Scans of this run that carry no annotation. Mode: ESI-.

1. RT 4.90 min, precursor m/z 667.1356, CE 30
#peak_mz	Rel. Int.
667.093	1
667.142	100
667.199	1
667.381	1

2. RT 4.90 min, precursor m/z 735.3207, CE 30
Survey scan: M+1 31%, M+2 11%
#peak_mz	Rel. Int.
265.057	12
265.145	100
735.312	27

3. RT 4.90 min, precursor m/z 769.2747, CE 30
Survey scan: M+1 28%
#peak_mz	Rel. Int.
513.545	3
514.175	3
515.065	2
515.181	100
515.278	2
649.101	6

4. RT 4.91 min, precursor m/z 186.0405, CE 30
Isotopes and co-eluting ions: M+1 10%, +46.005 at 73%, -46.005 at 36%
#peak_mz	Rel. Int.
99.007	100

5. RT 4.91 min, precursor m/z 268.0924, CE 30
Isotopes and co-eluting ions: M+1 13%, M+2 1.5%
#peak_mz	Rel. Int.
61.991	4
70.027	3
80.036	6
81.044	11
81.051	6
94.030	7
107.050	7
108.054	43
108.061	19
116.068	5
120.059	4
136.088	100
164.084	9
180.079	20
188.082	14
208.072	12

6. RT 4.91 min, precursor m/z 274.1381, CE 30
#peak_mz	Rel. Int.
87.051	20
116.070	100

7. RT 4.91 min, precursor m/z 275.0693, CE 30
#peak_mz	Rel. Int.
59.017	8
91.036	16
98.993	30
125.010	29
141.007	100

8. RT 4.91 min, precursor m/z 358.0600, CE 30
#peak_mz	Rel. Int.
43.006	2
98.027	4
126.009	12
130.083	8
130.090	16
138.094	17
180.023	10
261.160	17
276.061	12
279.177	54
296.055	49
322.054	6
323.159	100

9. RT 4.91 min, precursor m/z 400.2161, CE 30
#peak_mz	Rel. Int.
139.039	12
145.061	25
146.084	48
158.095	20
400.216	100

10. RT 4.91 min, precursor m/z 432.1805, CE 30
#peak_mz	Rel. Int.
59.015	10
178.043	85
241.112	20
388.177	100

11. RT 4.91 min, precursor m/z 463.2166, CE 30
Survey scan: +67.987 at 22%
#peak_mz	Rel. Int.
105.019	100
315.103	92
400.219	52
428.177	94

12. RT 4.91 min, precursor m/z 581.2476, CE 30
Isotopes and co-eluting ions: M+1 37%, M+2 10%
#peak_mz	Rel. Int.
564.287	2
581.248	100

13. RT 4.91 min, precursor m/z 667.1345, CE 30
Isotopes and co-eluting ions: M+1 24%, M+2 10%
#peak_mz	Rel. Int.
667.143	100
667.365	1

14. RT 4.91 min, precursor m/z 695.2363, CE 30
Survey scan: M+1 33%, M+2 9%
#peak_mz	Rel. Int.
441.142	100
515.164	30
515.193	40
667.161	12

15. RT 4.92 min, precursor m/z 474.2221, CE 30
#peak_mz	Rel. Int.
219.970	3
275.055	14
386.173	100
386.206	10
386.228	3
392.145	7
430.157	4
430.181	29

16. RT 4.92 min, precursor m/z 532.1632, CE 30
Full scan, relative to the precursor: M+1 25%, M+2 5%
#peak_mz	Rel. Int.
61.989	100
134.049	3

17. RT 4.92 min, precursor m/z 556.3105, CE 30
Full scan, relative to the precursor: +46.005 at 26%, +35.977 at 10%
#peak_mz	Rel. Int.
116.072	2
257.164	5
556.308	100

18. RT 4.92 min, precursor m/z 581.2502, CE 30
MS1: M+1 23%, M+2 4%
#peak_mz	Rel. Int.
293.144	1
581.249	100

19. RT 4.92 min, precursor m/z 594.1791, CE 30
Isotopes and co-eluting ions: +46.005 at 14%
#peak_mz	Rel. Int.
79.958	23
124.007	100
351.050	80

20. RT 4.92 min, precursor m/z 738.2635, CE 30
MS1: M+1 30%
#peak_mz	Rel. Int.
268.090	100

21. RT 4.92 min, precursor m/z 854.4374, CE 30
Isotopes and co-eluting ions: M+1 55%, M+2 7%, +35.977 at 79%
#peak_mz	Rel. Int.
780.591	4
824.407	46
824.442	79
854.435	100

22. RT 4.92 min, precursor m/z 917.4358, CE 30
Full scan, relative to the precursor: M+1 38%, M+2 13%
#peak_mz	Rel. Int.
824.409	13
824.459	3
836.417	3
854.447	100
854.499	6
917.441	35

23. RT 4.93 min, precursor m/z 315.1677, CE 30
#peak_mz	Rel. Int.
59.015	18
71.016	33
87.014	22
89.021	7
101.021	8
119.037	47
162.985	40
255.099	50
255.239	100

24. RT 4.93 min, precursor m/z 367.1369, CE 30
#peak_mz	Rel. Int.
57.034	17
59.014	28
64.954	24
70.030	21
71.012	13
87.009	35
101.001	22
102.000	13
114.019	50
125.025	19
131.017	20
142.048	34
148.008	27
157.030	39
177.133	17
179.984	21
186.046	43
187.039	28
199.145	18
217.054	32
217.126	23
217.164	19
228.114	19
247.063	37
247.099	30
251.166	15
261.111	23
261.155	23
275.060	52
277.071	21
279.132	95
279.162	100
295.150	16
305.152	28
307.080	77
323.150	48

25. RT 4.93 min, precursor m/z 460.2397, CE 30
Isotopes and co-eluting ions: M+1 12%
#peak_mz	Rel. Int.
130.061	4
217.011	7
372.186	32
386.200	9
386.218	5
400.222	7
416.211	100
460.242	38

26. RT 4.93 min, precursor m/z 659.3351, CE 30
#peak_mz	Rel. Int.
188.061	9
615.306	16
615.350	21
641.342	43
659.336	100

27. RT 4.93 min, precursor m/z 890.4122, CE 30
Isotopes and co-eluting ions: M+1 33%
#peak_mz	Rel. Int.
824.433	25
836.434	4
854.444	100
890.419	47

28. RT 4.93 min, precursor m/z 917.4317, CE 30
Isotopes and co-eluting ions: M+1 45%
#peak_mz	Rel. Int.
824.432	13
824.473	2
836.441	2
854.439	100
917.443	41

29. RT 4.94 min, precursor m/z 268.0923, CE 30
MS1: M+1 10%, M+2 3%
#peak_mz	Rel. Int.
81.048	5
108.058	16
120.051	21
136.089	100
160.093	16
164.081	33
180.080	10

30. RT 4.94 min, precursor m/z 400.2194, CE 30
#peak_mz	Rel. Int.
116.071	19
158.092	15
239.155	27
285.194	40
400.216	100

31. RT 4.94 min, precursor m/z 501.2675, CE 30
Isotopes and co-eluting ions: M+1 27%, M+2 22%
#peak_mz	Rel. Int.
457.225	100

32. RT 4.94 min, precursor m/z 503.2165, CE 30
#peak_mz	Rel. Int.
138.060	36
261.091	100
312.159	55
440.130	65
503.218	69

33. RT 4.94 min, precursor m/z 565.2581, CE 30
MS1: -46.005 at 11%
#peak_mz	Rel. Int.
521.219	67
521.243	58
565.255	100

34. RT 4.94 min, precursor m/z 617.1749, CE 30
#peak_mz	Rel. Int.
128.031	6
147.029	2
171.081	2
215.067	13
231.040	6
249.053	100
617.178	18

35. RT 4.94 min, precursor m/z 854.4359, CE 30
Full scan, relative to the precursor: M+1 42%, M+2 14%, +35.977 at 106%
#peak_mz	Rel. Int.
824.427	56
824.473	7
836.432	8
854.435	100

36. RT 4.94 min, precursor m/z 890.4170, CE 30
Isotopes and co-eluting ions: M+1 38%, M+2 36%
#peak_mz	Rel. Int.
824.420	36
854.415	5
854.446	100
854.489	11
890.424	7

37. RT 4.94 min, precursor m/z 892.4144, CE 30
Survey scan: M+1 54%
#peak_mz	Rel. Int.
854.397	11
854.427	62
854.468	6
856.440	22
890.381	6
892.420	100

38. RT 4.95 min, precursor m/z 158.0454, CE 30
#peak_mz	Rel. Int.
61.990	100

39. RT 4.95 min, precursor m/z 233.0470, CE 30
#peak_mz	Rel. Int.
61.987	11
101.006	70
131.015	79
141.033	91
154.947	100
171.033	38
171.051	19

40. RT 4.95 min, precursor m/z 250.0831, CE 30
#peak_mz	Rel. Int.
61.987	81
94.027	100

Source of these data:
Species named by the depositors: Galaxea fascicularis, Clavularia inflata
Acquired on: ABI Sciex 6600 TripleTOF
Preparation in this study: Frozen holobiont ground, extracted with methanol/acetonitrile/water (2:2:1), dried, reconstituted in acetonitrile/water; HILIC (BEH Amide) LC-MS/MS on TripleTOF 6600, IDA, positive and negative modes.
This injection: treatment: heat stress (33 °C); material: whole coral holobiont; method: HILIC, negative mode; time: 72 h
Project: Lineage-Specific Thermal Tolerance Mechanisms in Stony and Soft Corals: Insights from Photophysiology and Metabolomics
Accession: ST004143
